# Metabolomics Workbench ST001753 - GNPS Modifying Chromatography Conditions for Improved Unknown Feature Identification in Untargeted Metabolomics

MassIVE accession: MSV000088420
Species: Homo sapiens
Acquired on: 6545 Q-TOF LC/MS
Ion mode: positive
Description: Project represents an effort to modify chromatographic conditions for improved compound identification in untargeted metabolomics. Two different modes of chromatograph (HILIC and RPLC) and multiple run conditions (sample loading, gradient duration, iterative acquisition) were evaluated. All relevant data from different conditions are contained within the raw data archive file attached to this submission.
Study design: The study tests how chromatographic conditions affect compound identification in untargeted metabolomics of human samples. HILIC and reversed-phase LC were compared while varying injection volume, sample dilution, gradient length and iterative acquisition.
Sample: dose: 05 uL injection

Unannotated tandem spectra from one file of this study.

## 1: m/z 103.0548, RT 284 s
MAIN PEAKS [>25%] | 77.0373
OTHER PEAKS [<25%] | 51.0219,103.0523

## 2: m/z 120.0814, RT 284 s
MAIN PEAKS [>25%] | 77.0372,103.0528
OTHER PEAKS [<25%] | 42.0332,51.0218,91.0527,93.0683,102.0446,120.0790

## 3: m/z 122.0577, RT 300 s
MAIN PEAKS [>25%] | 81.9385,95.0439,122.0538
OTHER PEAKS [<25%] | 43.0296,56.9413,60.9851,65.0383,65.9796,67.0280,68.0320,69.0430,80.9276,93.9014,94.0372,94.0519,95.0808,105.0581,107.0748

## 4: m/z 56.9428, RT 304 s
MAIN PEAKS [>25%] | 56.9426
OTHER PEAKS [<25%] | 42.0330

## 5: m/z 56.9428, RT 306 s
MAIN PEAKS [>25%] | 56.9428
OTHER PEAKS [<25%] | 41.0246,42.0344

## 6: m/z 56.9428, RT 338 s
MAIN PEAKS [>25%] | 56.9419
OTHER PEAKS [<25%] | 41.0250,42.0339

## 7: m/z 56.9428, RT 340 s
MAIN PEAKS [>25%] | 55.9346,56.9427,56.9649
OTHER PEAKS [<25%] | 56.0496,57.0525

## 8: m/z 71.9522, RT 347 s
MAIN PEAKS [>25%] | 42.0340,44.0503,55.0548,55.9580,56.0496,57.0578,71.9515
OTHER PEAKS [<25%] | 42.1726,43.4536,43.4697,43.9530,55.0169,55.1950,55.9344,57.4791

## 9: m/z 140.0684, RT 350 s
MAIN PEAKS [>25%] | 54.9472,81.0540,83.9290,96.0782
OTHER PEAKS [<25%] | 40.9332,40.9697,51.9406,57.9349,61.9285,66.9366,67.9810,70.9427,81.9397,84.9591,94.0633,95.9751,122.0594,140.0676

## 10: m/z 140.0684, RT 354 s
MAIN PEAKS [>25%] | 51.9402,54.9475,79.9414,83.9320,96.0779
OTHER PEAKS [<25%] | 42.0348,53.0001,55.0598,55.9427,57.9349,60.9854,67.9349,68.9437,83.9706,84.0582,84.0826,95.9729,98.9605

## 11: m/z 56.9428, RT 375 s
MAIN PEAKS [>25%] | 56.9426
OTHER PEAKS [<25%] | 42.0355

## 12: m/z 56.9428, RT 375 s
MAIN PEAKS [>25%] | 56.9412
OTHER PEAKS [<25%] | 42.0333

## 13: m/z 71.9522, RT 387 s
MAIN PEAKS [>25%] | 42.0347,55.0544,57.0578,71.9521
OTHER PEAKS [<25%] | 44.0500,50.5022,53.0385,55.9567,56.0506,56.4112

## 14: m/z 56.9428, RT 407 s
MAIN PEAKS [>25%] | 56.9425
OTHER PEAKS [<25%] | 40.0171,41.0263,42.0343,42.0688

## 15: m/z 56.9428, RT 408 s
MAIN PEAKS [>25%] | 56.9415
OTHER PEAKS [<25%] | 54.9372

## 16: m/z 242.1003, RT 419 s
MAIN PEAKS [>25%] | 101.0732,112.0592,113.9616,122.0156,126.0600,128.0606,152.9052,153.0594,172.8640,181.9590,182.9833,184.0834,195.9740,201.9773,242.0973
OTHER PEAKS [<25%] | 51.9396,101.1148,196.8637

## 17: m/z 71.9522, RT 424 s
MAIN PEAKS [>25%] | 42.0347,56.0494,57.0574,71.9520
OTHER PEAKS [<25%] | 41.0376,41.8594,44.0115,44.0500,55.0549,55.9340,55.9568

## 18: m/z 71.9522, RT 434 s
MAIN PEAKS [>25%] | 44.0503,55.0546,55.9562,56.0495,57.0581,71.9518
OTHER PEAKS [<25%] | 41.0394,42.0347,44.0134,55.9346,70.0650

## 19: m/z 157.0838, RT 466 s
MAIN PEAKS [>25%] | 43.0129,52.9482,55.9577,56.9653,67.9358,72.9591,72.9855,83.9307,85.0238,87.0025,92.9664,96.9375,138.9497
OTHER PEAKS [<25%] | 56.9420,57.0275,57.9729,72.9364,100.9676

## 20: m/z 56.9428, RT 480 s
MAIN PEAKS [>25%] | 56.9424
OTHER PEAKS [<25%] | 41.0397,42.0294

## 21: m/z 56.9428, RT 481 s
MAIN PEAKS [>25%] | 55.9345,56.9424,56.9654
OTHER PEAKS [<25%] | 56.0500,56.9942

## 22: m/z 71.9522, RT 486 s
MAIN PEAKS [>25%] | 42.0346,55.0554,56.0493,57.0575,71.9520
OTHER PEAKS [<25%] | 40.2241,42.0593,44.0499,53.0389,55.2285,55.9588,57.1365

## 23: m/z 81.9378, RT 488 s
MAIN PEAKS [>25%] | 41.0398,54.0330,67.0424,77.0375,78.9418
OTHER PEAKS [<25%] | 40.9865,41.0665,54.0563,78.9787

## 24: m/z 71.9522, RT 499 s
MAIN PEAKS [>25%] | 42.0342,55.0546,56.0492,57.0579,71.9517
OTHER PEAKS [<25%] | 53.0365,55.9352,55.9585,57.4209

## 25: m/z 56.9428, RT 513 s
MAIN PEAKS [>25%] | 42.0341,56.9418

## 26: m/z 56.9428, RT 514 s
MAIN PEAKS [>25%] | 56.9418
OTHER PEAKS [<25%] | 41.0250,50.8585

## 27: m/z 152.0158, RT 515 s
MAIN PEAKS [>25%] | 40.9869,43.0190,52.9480,82.9299,110.0359,135.0306
OTHER PEAKS [<25%] | 71.9497,110.0639,135.1150

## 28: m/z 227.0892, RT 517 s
MAIN PEAKS [>25%] | 56.9644,97.9684,111.9905
OTHER PEAKS [<25%] | 43.0316,56.9434,70.0656,70.9600,98.0141,98.9702,108.9949,110.9887,112.0737,125.0717,136.9307,153.0205,169.0428,181.1332,209.0754

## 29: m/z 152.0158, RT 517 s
MAIN PEAKS [>25%] | 63.9423,110.0363
OTHER PEAKS [<25%] | 63.9665,71.9293,80.0569,82.9346,108.0705,110.0804,110.0932,134.0583,150.0864

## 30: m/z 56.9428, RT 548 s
MAIN PEAKS [>25%] | 56.9423
OTHER PEAKS [<25%] | 42.0351

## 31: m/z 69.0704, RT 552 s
MAIN PEAKS [>25%] | 41.0393
OTHER PEAKS [<25%] | 40.0193,42.0345,42.0419,43.0405,53.0394,55.9804,65.9648

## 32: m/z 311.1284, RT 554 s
MAIN PEAKS [>25%] | 198.0440
OTHER PEAKS [<25%] | 84.9603,152.0378

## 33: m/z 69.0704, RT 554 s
MAIN PEAKS [>25%] | 41.0392
OTHER PEAKS [<25%] | 40.4943,42.0337,51.9866

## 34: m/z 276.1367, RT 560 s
MAIN PEAKS [>25%] | 44.0500
OTHER PEAKS [<25%] | 57.0705,69.0705,73.0286,73.0671,76.0205,84.0440,97.0651,100.1126,131.0500,132.0558,139.0284,143.0250,181.0297,184.0515,232.0157,257.9521,276.1353

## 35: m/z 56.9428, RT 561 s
MAIN PEAKS [>25%] | 56.9421
OTHER PEAKS [<25%] | 41.0389,42.0356

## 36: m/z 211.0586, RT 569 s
MAIN PEAKS [>25%] | 56.9420,68.9436,114.0547,119.9526,138.9635,155.0126,166.9507,211.0562
OTHER PEAKS [<25%] | 67.0524,84.0419,114.1025,119.9901,139.0025,146.9711,164.9583

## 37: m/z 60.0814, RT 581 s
MAIN PEAKS [>25%] | 44.0502,45.0580
OTHER PEAKS [<25%] | 43.0185,60.0814

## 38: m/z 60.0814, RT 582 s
MAIN PEAKS [>25%] | 44.0501,45.0577
OTHER PEAKS [<25%] | 42.0349,43.0178,60.0810

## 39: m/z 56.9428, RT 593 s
MAIN PEAKS [>25%] | 42.0349,56.9419

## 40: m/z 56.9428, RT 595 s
MAIN PEAKS [>25%] | 56.9424
OTHER PEAKS [<25%] | 42.0344

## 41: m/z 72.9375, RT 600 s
MAIN PEAKS [>25%] | 55.9348,56.9651,72.9372
OTHER PEAKS [<25%] | 44.0494,44.9924,55.0542,55.9569,57.0575

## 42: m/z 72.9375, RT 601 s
MAIN PEAKS [>25%] | 55.9346,56.9650,72.9373
OTHER PEAKS [<25%] | 42.0343,44.9917,45.0554,55.9568,57.0585

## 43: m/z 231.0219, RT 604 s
MAIN PEAKS [>25%] | 72.0807,84.9605,132.9733,161.9987,189.9943
OTHER PEAKS [<25%] | 67.9354,77.0380,83.9750,86.9882,100.9552,105.0326,112.8965,159.9862,163.0018,182.9318,184.8611,198.9274,218.8844

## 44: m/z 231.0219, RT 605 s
MAIN PEAKS [>25%] | 72.0812,86.0971,105.0335,112.9011,132.9728,161.9998,189.9959
OTHER PEAKS [<25%] | 57.0572,69.0687,84.9394,84.9608,97.9310,126.8752,156.8894,168.0786,170.8648,191.9765,203.0400

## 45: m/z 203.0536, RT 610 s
MAIN PEAKS [>25%] | 54.0334,72.0801,79.9451,96.9205,143.0034,152.8639,157.0631,159.0932
OTHER PEAKS [<25%] | 56.9634,82.0300,114.9810,134.9713,143.0491,187.8535

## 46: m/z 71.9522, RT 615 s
MAIN PEAKS [>25%] | 42.0342,53.0372,55.0543,55.9563,57.0575,71.9518
OTHER PEAKS [<25%] | 44.0128,44.0493,55.9339,56.0490,56.7039

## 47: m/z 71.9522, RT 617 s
MAIN PEAKS [>25%] | 42.0345,55.0551,57.0580,71.9520
OTHER PEAKS [<25%] | 42.2607,43.0192,44.0497,44.3536,53.0388,55.9317,56.0494,56.1421,56.9360,70.0639

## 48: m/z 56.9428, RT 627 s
MAIN PEAKS [>25%] | 56.9424
OTHER PEAKS [<25%] | 42.0330

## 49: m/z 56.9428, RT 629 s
MAIN PEAKS [>25%] | 56.9426
OTHER PEAKS [<25%] | 42.0344

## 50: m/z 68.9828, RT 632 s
MAIN PEAKS [>25%] | 41.0385,42.0338
OTHER PEAKS [<25%] | 55.9347

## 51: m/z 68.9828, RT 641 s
MAIN PEAKS [>25%] | 41.0035,42.0341,65.9660
OTHER PEAKS [<25%] | 41.0379,52.9373

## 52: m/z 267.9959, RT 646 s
MAIN PEAKS [>25%] | 147.0111,163.0064
OTHER PEAKS [<25%] | 56.9655,147.9835,226.9682

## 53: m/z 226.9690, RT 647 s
MAIN PEAKS [>25%] | 147.0108,147.9827,163.0068
OTHER PEAKS [<25%] | 57.0342,70.0280,119.9191,120.9550,134.9864,144.9927,153.0242,165.0197,181.1335

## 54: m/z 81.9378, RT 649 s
MAIN PEAKS [>25%] | 79.0526

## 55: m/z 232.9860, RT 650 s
MAIN PEAKS [>25%] | 67.9341,107.0146,122.9587,128.8679,151.9729,156.8873,169.0226
OTHER PEAKS [<25%] | 62.9805,117.0070,127.8623,145.9064,147.0092,151.0118,153.0281,153.9987,167.0087,197.0528,202.9555

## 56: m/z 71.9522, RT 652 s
MAIN PEAKS [>25%] | 42.0335,55.0541,55.9343,56.0491,57.0573,71.9526
OTHER PEAKS [<25%] | 40.2242,43.0534,44.0496,55.9557,56.2873

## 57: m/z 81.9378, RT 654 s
MAIN PEAKS [>25%] | 40.9877,41.0266,41.0384,42.0329,52.9387,55.0427,62.9615
OTHER PEAKS [<25%] | 53.9389,55.0635,55.9352,65.0390

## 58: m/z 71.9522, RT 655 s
MAIN PEAKS [>25%] | 44.0508,55.0541,56.0491,57.0568,71.9519
OTHER PEAKS [<25%] | 40.1166,42.0340,44.0143,44.0748,55.9339,55.9564,57.2196,57.3917,69.0510

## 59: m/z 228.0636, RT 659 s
MAIN PEAKS [>25%] | 67.9342,88.0737,91.0530,147.0133,148.9874,164.0101,170.0212
OTHER PEAKS [<25%] | 67.9741,88.1064,88.1197,97.0643,151.0463,152.8984,163.0314,167.8588,196.0431,202.8338,215.8340

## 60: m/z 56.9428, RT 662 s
MAIN PEAKS [>25%] | 56.9424
OTHER PEAKS [<25%] | 42.0345

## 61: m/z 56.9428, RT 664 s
MAIN PEAKS [>25%] | 56.9423
OTHER PEAKS [<25%] | 42.0077

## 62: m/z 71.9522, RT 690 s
MAIN PEAKS [>25%] | 55.0550,55.9343,56.0490,57.0575,71.9511
OTHER PEAKS [<25%] | 42.0339,43.9521,44.0125,44.0493,55.0811,55.9547,57.0843,57.4052

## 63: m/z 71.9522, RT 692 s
MAIN PEAKS [>25%] | 42.0342,55.0543,55.9573,57.0576,71.9521
OTHER PEAKS [<25%] | 43.0416,44.0500,55.9364,56.0481

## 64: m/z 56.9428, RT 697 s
MAIN PEAKS [>25%] | 55.9347
OTHER PEAKS [<25%] | 56.0493,56.9422,56.9653,57.0533

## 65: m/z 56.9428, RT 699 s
MAIN PEAKS [>25%] | 56.9420
OTHER PEAKS [<25%] | 42.0340

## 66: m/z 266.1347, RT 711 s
MAIN PEAKS [>25%] | 85.0284
OTHER PEAKS [<25%] | 58.0633,92.0568,103.0147,105.0325,110.0675,121.0821,123.0424,124.0732,130.0469,131.0504,144.1011,147.0743,175.1215,207.0622,220.8630,230.9189,234.1586

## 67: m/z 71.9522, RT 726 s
MAIN PEAKS [>25%] | 42.0339,55.0537,71.9514
OTHER PEAKS [<25%] | 42.3244,44.0496,53.9387,55.9348,55.9571,56.0494,57.0580,57.2253,57.5525

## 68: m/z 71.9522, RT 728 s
MAIN PEAKS [>25%] | 55.0543,55.9567,56.0499,57.0570,71.9521
OTHER PEAKS [<25%] | 40.0772,42.0343,44.0491,45.0538,55.9349,56.1663

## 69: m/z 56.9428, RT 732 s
MAIN PEAKS [>25%] | 56.9427
OTHER PEAKS [<25%] | 42.0332

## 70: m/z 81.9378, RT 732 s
MAIN PEAKS [>25%] | 40.9873,54.0355
OTHER PEAKS [<25%] | 54.0515

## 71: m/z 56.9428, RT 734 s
MAIN PEAKS [>25%] | 56.9397
OTHER PEAKS [<25%] | 42.0337

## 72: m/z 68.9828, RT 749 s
MAIN PEAKS [>25%] | 40.4940,41.0133,42.0338
OTHER PEAKS [<25%] | 41.0381

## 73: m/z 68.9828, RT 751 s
MAIN PEAKS [>25%] | 40.4945,41.0384,42.0340,55.9346,55.9561
OTHER PEAKS [<25%] | 40.5090,41.0626

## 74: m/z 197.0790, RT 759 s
MAIN PEAKS [>25%] | 56.9431,71.9296,125.9584,133.0987,137.0284,146.0148,178.9766
OTHER PEAKS [<25%] | 83.0340,83.9522,137.0703,137.1736,146.0390,151.0123,155.8579
